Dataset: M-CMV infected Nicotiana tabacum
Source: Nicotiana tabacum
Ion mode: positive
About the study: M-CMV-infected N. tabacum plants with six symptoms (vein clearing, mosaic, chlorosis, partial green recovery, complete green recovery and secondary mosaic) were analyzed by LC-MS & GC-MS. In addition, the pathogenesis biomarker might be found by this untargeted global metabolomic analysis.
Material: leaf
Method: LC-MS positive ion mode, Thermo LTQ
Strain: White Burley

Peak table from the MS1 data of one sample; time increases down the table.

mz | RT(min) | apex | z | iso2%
132.1 | 1.54 | 1.0e7 | 1 | -
263.1 | 1.54 | 2.1e5 | 1 | 29
268.3 | 1.54 | 1.3e5 | - | -
284.1 | 1.56 | 2.0e5 | 1 | -
168.0 | 1.57 | 1.5e6 | 1 | -
180.0 | 1.57 | 1.3e5 | - | -
126.0 | 1.58 | 1.4e5 | 1 | -
95.5 | 1.61 | 1.2e5 | - | -
169.1 | 1.64 | 2.8e5 | 1 | 29
237.8 | 1.65 | 3.5e5 | - | -
474.4 | 1.65 | 1.7e5 | 1 | 7
88.0 | 1.65 | 3.4e5 | - | -
87.9 | 1.70 | 3.2e7 | 1 | -
210.9 | 1.70 | 1.6e5 | 1 | 27
161.0 | 1.70 | 1.5e5 | - | -
96.0 | 1.72 | 5.5e5 | - | -
322.3 | 1.72 | 1.1e5 | 1 | -
494.8 | 1.72 | 1.0e5 | - | -
270.0 | 1.77 | 1.1e5 | 1 | -
236.9 | 1.79 | 1.3e5 | - | -
220.1 | 1.81 | 1.1e6 | 1 | 6
439.1 | 1.81 | 1.6e5 | 1 | 15
374.2 | 1.84 | 9.7e4 | 1 | 8
346.0 | 1.89 | 1.6e5 | - | -
174.2 | 1.90 | 7.2e6 | 1 | 1
347.1 | 1.90 | 3.0e5 | 1 | 2
345.2 | 1.90 | 2.4e5 | - | -
344.2 | 1.90 | 1.2e5 | - | -
173.2 | 1.90 | 3.4e6 | - | -
172.1 | 1.90 | 2.1e6 | - | -
171.1 | 1.90 | 6.9e5 | - | -
243.3 | 1.90 | 1.1e5 | - | -
339.1 | 1.91 | 1.2e5 | 1 | -
166.0 | 1.92 | 2.6e7 | 1 | 1
331.0 | 1.92 | 1.9e6 | 1 | -
330.3 | 1.92 | 4.5e5 | - | -
443.8 | 1.92 | 1.1e5 | 1 | -
238.9 | 1.92 | 1.0e5 | 1 | -
188.1 | 1.93 | 1.2e5 | - | -
96.2 | 1.96 | 8.4e5 | - | -
242.3 | 1.97 | 1.2e5 | - | -
122.0 | 1.98 | 2.8e7 | 1 | -
242.9 | 1.98 | 4.9e5 | 1 | -
260.2 | 1.98 | 1.4e5 | 1 | -
153.7 | 1.98 | 9.5e4 | - | -
194.9 | 1.99 | 2.0e5 | - | -
334.0 | 2.00 | 6.0e5 | 1 | 3
212.1 | 2.04 | 1.0e5 | 1 | -
95.7 | 2.05 | 2.8e5 | - | -
316.3 | 2.07 | 1.3e5 | 1 | 11
220.1 | 2.10 | 9.6e5 | 1 | 3
483.8 | 2.10 | 1.4e5 | - | -
265.2 | 2.11 | 1.7e6 | 1 | 2
250.2 | 2.13 | 4.3e5 | 1 | -
448.4 | 2.15 | 2.7e5 | 1 | 3
252.0 | 2.15 | 1.3e5 | - | -
319.3 | 2.20 | 3.1e5 | 1 | -
298.2 | 2.23 | 9.6e4 | 1 | -
161.1 | 2.24 | 1.1e6 | 1 | -
210.1 | 2.26 | 1.0e7 | 1 | 2
419.2 | 2.26 | 1.4e6 | 1 | 6
209.2 | 2.26 | 1.2e6 | - | -
414.2 | 2.27 | 4.0e5 | 1 | 6
413.3 | 2.27 | 1.6e5 | - | -
205.1 | 2.28 | 1.1e7 | 1 | 1
409.0 | 2.28 | 1.9e6 | 1 | 4
316.3 | 2.30 | 3.5e5 | 1 | -
265.2 | 2.30 | 3.8e5 | 1 | 3
256.1 | 2.31 | 9.5e4 | 1 | -
545.2 | 2.34 | 1.6e5 | 1 | 6
102.0 | 2.35 | 1.9e5 | 1 | -
130.0 | 2.35 | 8.4e5 | 1 | -
300.3 | 2.35 | 1.1e5 | - | -
96.1 | 2.36 | 6.7e5 | - | -
84.0 | 2.36 | 1.2e5 | - | -
318.1 | 2.37 | 2.2e5 | 1 | -
231.2 | 2.38 | 1.5e5 | 1 | 9
174.1 | 2.42 | 1.9e5 | 1 | -
503.9 | 2.44 | 1.0e5 | - | -
374.1 | 2.45 | 1.3e5 | 1 | 20
372.0 | 2.47 | 2.0e6 | 1 | -
355.0 | 2.47 | 8.2e5 | 1 | 4
725.8 | 2.47 | 7.7e5 | 1 | -
377.2 | 2.47 | 1.3e5 | 1 | -
731.1 | 2.47 | 1.3e5 | - | -
202.0 | 2.50 | 1.4e5 | - | -
114.0 | 2.53 | 6.2e5 | 1 | -
300.2 | 2.53 | 1.2e5 | - | -
304.1 | 2.54 | 2.0e5 | 1 | -
318.0 | 2.55 | 1.1e6 | 1 | 2
323.2 | 2.55 | 2.0e5 | - | -
622.9 | 2.55 | 1.5e5 | 1 | -
197.1 | 2.61 | 1.1e6 | - | -
198.1 | 2.61 | 3.8e5 | 1 | -
404.1 | 2.62 | 1.9e5 | 1 | 11
196.0 | 2.62 | 1.6e5 | - | -
450.2 | 2.63 | 4.0e5 | 1 | 4
192.2 | 2.63 | 9.3e4 | - | -
169.1 | 2.64 | 3.5e6 | - | -
186.0 | 2.64 | 2.4e6 | - | -
